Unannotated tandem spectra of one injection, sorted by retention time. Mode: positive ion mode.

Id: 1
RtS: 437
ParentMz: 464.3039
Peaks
84.0785/2
121.1034/2
155.0081/6
292.2933/100
293.2951/21
310.3037/31
311.3046/4
390.2697/12
446.2934/5
447.2904/2
464.3026/13

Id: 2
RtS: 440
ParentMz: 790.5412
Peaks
124.9970/5
184.0686/99
185.0734/10
265.2496/3
341.2980/8
352.2766/7
603.5226/9
604.5218/4
605.5375/100
606.5414/47
607.5477/10
786.5864/4
787.5909/4

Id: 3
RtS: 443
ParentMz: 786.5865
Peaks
86.0957/2
124.9964/2
184.0686/100
185.0704/6
265.2455/2
341.3049/2
352.2784/3
603.5280/5
604.5184/2
605.5369/29
606.5402/6
786.5800/13

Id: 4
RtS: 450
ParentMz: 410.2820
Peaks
67.0532/5
81.0683/8
84.0433/34
93.0706/2
95.0851/11
102.0527/24
105.0670/3
107.0830/3
108.0873/2
109.0990/8
119.0820/4
130.0469/100
131.0311/2
131.0500/5
135.1140/3
137.1305/2
147.1139/3
148.0570/92
149.0587/5
150.0616/2
161.1289/3
263.2268/4

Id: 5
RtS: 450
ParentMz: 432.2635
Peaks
152.0294/11
170.0369/10
432.2626/100

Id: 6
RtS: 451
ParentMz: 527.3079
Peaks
124.9954/11
184.0685/100
185.0757/5
211.1258/13
341.2960/13
357.1804/25
381.2548/30
382.2576/6
527.3107/59

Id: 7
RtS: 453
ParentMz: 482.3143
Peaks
98.9812/3
109.0972/2
142.0223/1
155.0069/6
216.0604/1
267.2626/2
285.2749/2
310.2708/1
310.3049/20
311.3052/4
341.2978/100
342.3012/26
343.3041/3
479.3700/1
482.3141/1

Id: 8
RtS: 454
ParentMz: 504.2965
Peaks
120.9635/6
194.9992/11
341.2984/32
342.3048/8
443.2442/10
444.2457/3
461.2549/100
462.2588/30
463.2650/4
504.2992/10

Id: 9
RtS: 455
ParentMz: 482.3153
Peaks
155.0052/4
310.3023/22
311.3040/6
341.2986/100
342.3005/25
343.3112/4

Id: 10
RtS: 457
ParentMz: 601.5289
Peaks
125.0930/7
135.1138/11
139.1084/12
149.1293/13
153.1239/13
163.1445/11
167.1394/11
171.1338/8
177.1597/9
181.1551/11
185.1497/9
191.1754/7
195.1697/10
199.1648/7
209.1849/7
213.1801/8
247.2367/49
248.2398/9
265.2469/79
266.2502/16
283.2570/100
284.2608/21

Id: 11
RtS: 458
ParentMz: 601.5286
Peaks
125.0930/8
135.1135/13
139.1084/14
149.1288/16
153.1238/15
163.1443/12
167.1390/13
171.1336/8
177.1596/11
181.1544/11
185.1494/8
191.1749/8
195.1700/11
199.1646/8
209.1851/8
213.1802/8
247.2365/53
248.2398/11
265.2466/84
266.2498/18
283.2569/100
284.2603/20

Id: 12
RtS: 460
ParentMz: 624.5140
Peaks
323.2492/100
324.2523/19
325.2549/2
539.9955/1
622.0168/11

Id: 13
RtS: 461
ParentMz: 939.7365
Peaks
323.2565/3
339.2162/11
340.2163/4
341.1972/4
343.2182/3
345.2302/73
346.2382/3
357.2231/53
358.2267/13
375.2347/20
376.2383/7
639.4736/100
640.4777/43
641.4761/12
642.4761/3

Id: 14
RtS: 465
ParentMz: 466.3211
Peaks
84.0782/1
98.9828/2
155.0078/4
294.3104/100
295.3136/20
296.3163/2
312.3209/23
313.3235/4
392.2833/7
393.2813/2
448.3120/3
449.3182/1
466.3196/11

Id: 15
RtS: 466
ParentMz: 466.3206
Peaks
84.0808/2
98.9839/3
155.0049/8
294.3092/100
295.3125/20
296.3154/3
312.3203/20
313.3239/6
392.2782/6
448.3116/3
466.3199/10

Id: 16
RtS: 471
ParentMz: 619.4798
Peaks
125.9870/1
290.9236/2
321.2335/100
322.2367/23
323.2440/2
331.9445/4
343.2149/4
349.9532/2
351.9564/2
373.9538/2
391.9727/1
393.9634/6
413.9643/4
415.9645/4
416.9421/1
455.9764/6
457.9752/2
475.9833/6
477.9786/8
539.9952/30
541.0006/2
558.0094/11

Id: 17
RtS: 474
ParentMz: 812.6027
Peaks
86.0950/4
146.9785/8
184.0693/100
185.0732/8
207.9933/13
605.5301/4
625.5170/3
626.5084/6
627.5178/6
628.5291/6
631.5584/4
750.4963/5
809.5659/7
810.5650/5
812.6017/11

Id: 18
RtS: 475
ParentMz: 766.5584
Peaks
86.0960/4
95.0841/3
146.9782/69
184.0694/49
185.0729/3
279.2616/25
280.2699/3
561.5157/12
562.5239/5
583.4932/11
584.5089/5
627.5220/2
707.4872/100
708.4896/40
709.4882/7
710.4975/3
766.5608/91

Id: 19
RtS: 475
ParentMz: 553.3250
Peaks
169.0438/3
187.0538/2
237.1413/25
238.1455/7
297.1742/3
298.1825/1
383.1972/27
384.1997/4
385.2058/1
407.2701/33
408.2734/9
409.2757/1
432.3033/1
449.2775/1
553.3251/100

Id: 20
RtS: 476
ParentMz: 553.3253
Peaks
169.0434/3
187.0541/3
237.1404/33
238.1452/5
298.1871/1
383.1967/28
384.2021/6
385.2070/1
407.2696/36
408.2725/8
409.2778/1
553.3250/100

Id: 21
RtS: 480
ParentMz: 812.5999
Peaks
146.9792/5
184.0696/100
185.0719/10
207.9942/15
605.5486/4
625.5046/4
626.5119/4
627.5200/5
629.5494/3
631.5591/4
809.5622/5
812.6039/12

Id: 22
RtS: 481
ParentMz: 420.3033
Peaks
91.0521/4
95.0470/2
95.0842/1
119.0460/12
123.0415/16
124.0430/2
136.0727/100
137.0754/9
138.0809/1
147.0412/15
165.0515/58
166.0540/5
182.0763/37
183.0806/2
235.1767/1
253.1912/1

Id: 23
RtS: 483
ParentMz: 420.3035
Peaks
119.0474/6
123.0421/13
124.0489/3
136.0727/100
137.0749/6
147.0411/13
165.0509/34
182.0759/19
183.0805/5

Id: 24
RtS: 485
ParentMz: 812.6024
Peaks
146.9809/7
184.0690/100
185.0724/8
207.9947/13
341.2953/3
604.5378/3
605.5393/2
626.4930/3
627.5121/2
628.5295/2
629.5449/2
631.5528/4
750.4873/4
809.5675/4
812.6042/10

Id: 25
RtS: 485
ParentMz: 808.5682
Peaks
146.9793/14
184.0684/100
185.0705/5
207.9948/14
603.5174/5
625.5073/16
626.5082/10
627.5248/8
749.5068/12
808.5671/17

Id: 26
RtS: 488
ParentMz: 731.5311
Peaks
184.0694/56
185.0726/7
339.2847/10
340.2880/5
376.2733/9
377.2591/100
378.2600/19
378.2920/19
379.2656/4

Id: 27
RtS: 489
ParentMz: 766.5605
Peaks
86.0954/4
93.0691/2
97.0638/3
97.0995/2
109.1001/2
121.0983/2
135.1134/2
146.9783/53
147.9819/3
164.9892/3
184.0696/31
279.2631/24
280.2654/7
561.5162/15
562.5177/7
583.4949/8
584.4971/4
707.4875/94
708.4919/49
709.4909/10
710.5010/2
766.5606/100

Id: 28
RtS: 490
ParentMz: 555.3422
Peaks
81.0697/7
95.0874/10
109.0986/14
123.1135/12
133.0997/9
147.1157/7
149.1288/11
239.1569/26
277.2117/11
279.2269/35
291.2253/10
317.2409/7
319.2591/8
331.2588/9
385.2104/25
409.2879/35
410.2874/9
433.3245/10
447.3410/11
487.3678/7
539.4362/16
555.3412/100

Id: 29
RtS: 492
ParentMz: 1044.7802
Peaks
86.0963/1
146.9793/11
279.2637/3
561.5129/4
562.5105/1
583.4979/2
707.4860/35
708.4916/16
709.4921/4
766.5607/100
767.5643/44
768.5660/10
769.5727/2

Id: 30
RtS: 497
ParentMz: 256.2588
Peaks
88.0750/12
102.0888/9
130.1207/4
256.2583/100

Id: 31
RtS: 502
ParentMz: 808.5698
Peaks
146.9788/50
164.9896/6
184.0702/100
185.0697/3
207.9932/8
465.2331/5
603.5235/21
604.5267/6
625.5078/42
626.5084/17
627.5161/7
749.4954/47
750.5042/20
751.5114/4
752.5119/3
808.5701/70

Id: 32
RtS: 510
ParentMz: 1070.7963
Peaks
86.0950/1
146.9794/12
279.2625/3
349.2072/1
561.5179/3
562.5196/2
583.5007/3
707.4887/35
708.4916/15
709.4935/4
766.5609/100
767.5648/48
768.5668/11
769.5654/2

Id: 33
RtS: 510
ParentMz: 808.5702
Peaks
86.0966/3
124.9956/4
146.9787/28
147.9830/2
164.9904/3
184.0700/100
185.0739/3
207.9954/11
349.2000/4
603.5286/10
604.5338/5
605.5340/2
625.5068/27
626.5157/12
627.5197/5
628.5287/2
749.4969/23
750.5022/9
751.5049/4
808.5709/35

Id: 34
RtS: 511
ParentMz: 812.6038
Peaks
86.0965/5
124.9987/3
146.9791/45
164.9888/2
184.0692/100
185.0727/7
207.9951/6
465.2305/3
603.5244/9
604.5300/13
605.5399/4
625.5079/15
626.5126/29
627.5162/8
749.4995/14
750.5002/31
751.5036/11
757.5035/3
808.5707/12
809.5747/53
810.5773/21
812.6055/10

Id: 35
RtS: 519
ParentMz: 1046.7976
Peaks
146.9769/11
279.2648/4
325.2123/4
561.5177/5
707.4905/29
708.4911/10
709.4966/4
766.5601/100
767.5636/53
768.5684/10
769.5803/3

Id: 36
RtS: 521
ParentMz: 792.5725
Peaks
86.0974/3
95.0833/4
146.9777/18
184.0701/84
185.0731/4
186.0760/5
265.2498/8
267.2603/6
305.2919/3
339.2857/7
341.2992/8
352.2783/5
354.3023/4
587.5318/4
603.5278/3
604.5376/5
605.5424/100
606.5467/51
607.5441/9
733.5058/19
734.5118/8
792.5739/23

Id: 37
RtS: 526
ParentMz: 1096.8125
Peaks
146.9786/10
279.2632/4
561.5190/7
583.5022/3
707.4861/39
708.4922/20
709.4966/4
766.5622/100
767.5640/43
768.5679/11
792.5704/6
793.5770/7

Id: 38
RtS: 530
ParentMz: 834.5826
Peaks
86.0955/5
146.9781/48
147.9823/3
184.0702/21
301.2086/4
469.2592/3
491.2518/3
629.5435/16
630.5423/7
651.5250/56
652.5189/18
653.5289/7
707.4867/14
708.4932/6
747.4791/5
766.5628/24
767.5609/10
775.5134/52
776.5148/24
777.5271/7
832.5820/3
834.5850/100

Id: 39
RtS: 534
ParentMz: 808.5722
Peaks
86.0959/4
124.9976/3
146.9793/25
184.0699/100
185.0725/3
207.9952/5
465.2331/2
469.2751/1
603.5295/8
604.5273/4
605.5385/2
625.5090/20
626.5087/9
627.5127/3
749.4976/20
750.5084/12
751.4968/3
808.5721/34

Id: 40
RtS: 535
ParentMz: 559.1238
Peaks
286.0043/3
301.2061/5
357.0619/4
559.1237/100

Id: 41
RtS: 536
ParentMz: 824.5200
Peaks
146.9785/11
184.0700/100
185.0699/4
279.2669/5
683.5850/4
707.4893/23
708.4919/7
709.4913/5
766.5619/39
767.5691/19
768.5762/7
822.6260/8

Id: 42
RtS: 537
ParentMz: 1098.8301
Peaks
86.0944/3
146.9790/8
279.2633/2
377.2415/1
561.5146/3
583.4977/2
707.4883/32
708.4919/13
709.4999/3
766.5620/100
767.4794/1
767.5646/46
768.5684/13
769.5737/3

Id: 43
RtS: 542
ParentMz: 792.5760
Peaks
109.0984/3
121.0989/3
123.1133/3
146.9793/28
184.0705/100
185.0734/9
265.2503/5
267.2645/4
339.2829/4
341.2999/5
352.2832/5
587.5323/4
604.5298/8
605.5410/87
606.5453/36
607.5503/7
609.5150/5
610.5043/4
733.5018/29
734.5086/24
735.5020/4
792.5767/32

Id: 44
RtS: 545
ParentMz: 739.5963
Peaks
86.0976/2
124.9972/3
184.0701/100
185.0735/1
381.2918/88
382.2946/22
383.2989/2
504.3390/2

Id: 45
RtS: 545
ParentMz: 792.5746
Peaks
95.0836/3
146.9801/13
184.0702/100
185.0717/12
226.9453/2
265.2480/6
267.2665/4
339.2827/5
341.2992/6
342.3069/3
352.2755/4
437.1900/5
587.5280/4
604.5262/4
605.5421/96
606.5444/38
607.5518/6
609.5241/3
733.5069/15
734.5060/7
789.5978/3
792.5767/18

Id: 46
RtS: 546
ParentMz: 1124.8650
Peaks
86.0940/1
146.9800/5
279.2609/2
561.5109/2
562.5253/2
583.5033/2
707.4897/32
708.4954/14
709.4935/4
766.5618/100
766.6834/1
767.4728/1
767.5630/49
768.5624/12
769.5717/2
770.5563/2

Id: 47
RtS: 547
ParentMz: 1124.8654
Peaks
146.9776/8
353.2354/5
707.4880/31
708.4919/16
766.5599/100
767.5579/50
768.5641/11
792.5604/7
793.5790/7

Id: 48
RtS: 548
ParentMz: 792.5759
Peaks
81.0696/3
95.0840/4
97.1005/3
124.9975/3
146.9803/19
184.0702/100
185.0744/8
265.2502/4
267.2645/4
339.2843/6
341.2958/7
352.2786/7
354.2987/3
587.5312/5
604.5314/6
605.5423/95
606.5466/44
607.5469/8
609.5172/3
733.5067/20
734.5123/11
792.5761/25

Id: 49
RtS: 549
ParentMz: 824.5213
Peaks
146.9774/6
184.0702/100
185.0762/4
683.5909/5
684.5825/4
707.4944/16
708.4935/12
766.5594/31
767.5602/16
768.5711/4
822.6176/3
824.5173/5

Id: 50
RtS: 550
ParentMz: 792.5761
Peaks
95.0850/4
109.0995/3
146.9795/19
184.0702/95
185.0727/6
247.2392/3
265.2525/8
267.2601/4
341.3021/8
352.2794/7
354.2985/3
587.5377/6
588.5298/4
604.5331/5
605.5433/100
606.5455/44
607.5450/10
609.5102/3
733.5049/21
734.5045/11
735.5094/3
792.5792/19

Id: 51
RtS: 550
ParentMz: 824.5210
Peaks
146.9810/10
184.0705/100
185.0690/6
561.5223/4
683.5870/6
707.4855/19
708.4937/15
766.5607/41
767.5664/20
768.5664/4
822.6120/8

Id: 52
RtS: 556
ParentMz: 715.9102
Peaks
126.0542/7
138.0523/4
144.0643/13
184.0708/100
185.0793/3
186.0738/9
204.0828/16
264.2639/21
265.2678/8
520.5067/6
521.5002/4

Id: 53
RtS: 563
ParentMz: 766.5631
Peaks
86.0952/5
95.0867/2
121.0992/2
135.1145/4
146.9789/58
149.1348/2
164.9864/3
184.0702/100
185.0733/4
204.0836/2
279.2641/21
280.2659/5
561.5170/11
562.5178/5
583.4929/8
584.5043/3
627.5294/7
628.5412/3
707.4899/85
708.4952/39
709.4943/9
766.5620/70

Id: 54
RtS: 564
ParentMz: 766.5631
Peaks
86.0955/4
97.1008/2
121.0975/3
124.9959/3
135.1161/3
146.9788/53
164.9917/1
184.0702/100
185.0720/6
265.2464/2
279.2633/19
280.2673/4
399.2208/1
561.5190/13
562.5190/6
583.4996/7
584.5043/5
627.5246/5
707.4893/83
708.4918/41
709.4941/5
766.5637/63

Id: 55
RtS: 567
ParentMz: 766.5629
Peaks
86.0956/4
95.0839/2
97.0640/2
109.1000/2
121.0989/3
135.1133/2
146.9792/62
164.9892/3
184.0708/28
261.2538/2
265.2503/2
279.2643/20
280.2661/4
561.5177/15
562.5212/8
583.4985/11
584.5025/3
707.4902/100
708.4936/47
709.4971/9
710.4994/2
766.5626/90

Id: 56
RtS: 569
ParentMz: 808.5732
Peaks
86.0964/4
109.0996/2
124.9957/2
146.9792/48
164.9889/2
184.0709/100
185.0744/4
207.9955/2
263.2345/2
465.2314/3
506.3531/1
524.3022/1
603.5288/14
604.5273/9
605.5357/2
625.5119/31
626.5111/14
627.5164/3
749.5013/30
750.5025/12
751.5121/4
808.5710/39

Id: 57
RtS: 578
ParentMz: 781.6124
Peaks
86.0958/3
124.9990/3
146.9798/14
184.0701/100
185.0718/4
389.3060/1
391.3133/5
392.2888/1
392.3193/3
577.5132/2
597.4712/1
598.5457/16
599.4932/4
599.5500/9
600.5437/2
722.5389/25
723.4811/8
723.5368/11
724.4756/1
724.5510/3
781.6122/15

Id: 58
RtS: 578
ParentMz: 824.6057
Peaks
86.0925/3
146.9800/12
184.0704/100
185.0719/8
397.3568/5
617.5445/3
683.5923/12
684.5919/8
685.5963/3
707.4828/19
708.4901/8
766.5688/20
767.5660/13
821.6188/5
822.6275/7

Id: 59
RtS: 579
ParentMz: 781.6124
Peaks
86.0974/4
124.9986/4
146.9796/10
184.0706/100
185.0735/5
391.3134/4
577.5094/3
597.4857/1
598.4843/2
598.5479/26
599.5513/12
600.4977/2
600.5486/2
722.5373/28
723.4861/3
723.5400/14
724.5497/3
778.5516/2
781.6104/19

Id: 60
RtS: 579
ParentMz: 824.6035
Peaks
124.9962/3
146.9810/11
184.0699/100
185.0748/8
397.3643/4
583.5045/3
683.5936/7
684.5862/5
707.4921/15
708.4905/6
763.5181/3
766.5684/21
767.5721/9
821.6029/5
822.6298/10

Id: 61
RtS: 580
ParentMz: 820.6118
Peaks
146.9786/10
184.0708/100
185.0738/7
397.3625/4
631.5654/5
632.5648/10
635.5370/5
683.5906/11
684.5932/4
707.4926/9
759.5159/12
760.5344/8
766.5624/13
818.5867/8
820.6196/5

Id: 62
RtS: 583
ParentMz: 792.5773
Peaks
86.0960/7
95.0834/3
124.9970/5
146.9794/32
184.0699/100
185.0730/11
265.2485/7
339.2843/6
341.3010/4
352.2816/7
587.5298/7
588.5378/4
591.5353/4
605.5452/90
606.5461/41
607.5495/8
613.5131/8
733.5071/39
734.5109/21
735.5145/4
737.5028/8
792.5781/39

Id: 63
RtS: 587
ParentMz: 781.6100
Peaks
86.0969/5
124.9977/4
146.9789/15
184.0702/100
185.0712/2
363.2848/2
389.3070/2
391.3151/6
558.5614/3
576.5651/2
578.5205/2
598.5460/57
599.5502/28
600.5058/3
600.5477/3
641.5908/2
721.4711/2
722.5373/58
723.5428/32
724.5451/6
725.5380/2
781.6097/46

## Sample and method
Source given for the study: food metagenome
Mass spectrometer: maXis
Extract: ethanol
Method: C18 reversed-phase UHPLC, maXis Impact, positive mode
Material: turkey
Title: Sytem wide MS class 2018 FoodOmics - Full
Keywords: GFOP, MS course project, food, beverage, tomato, tea
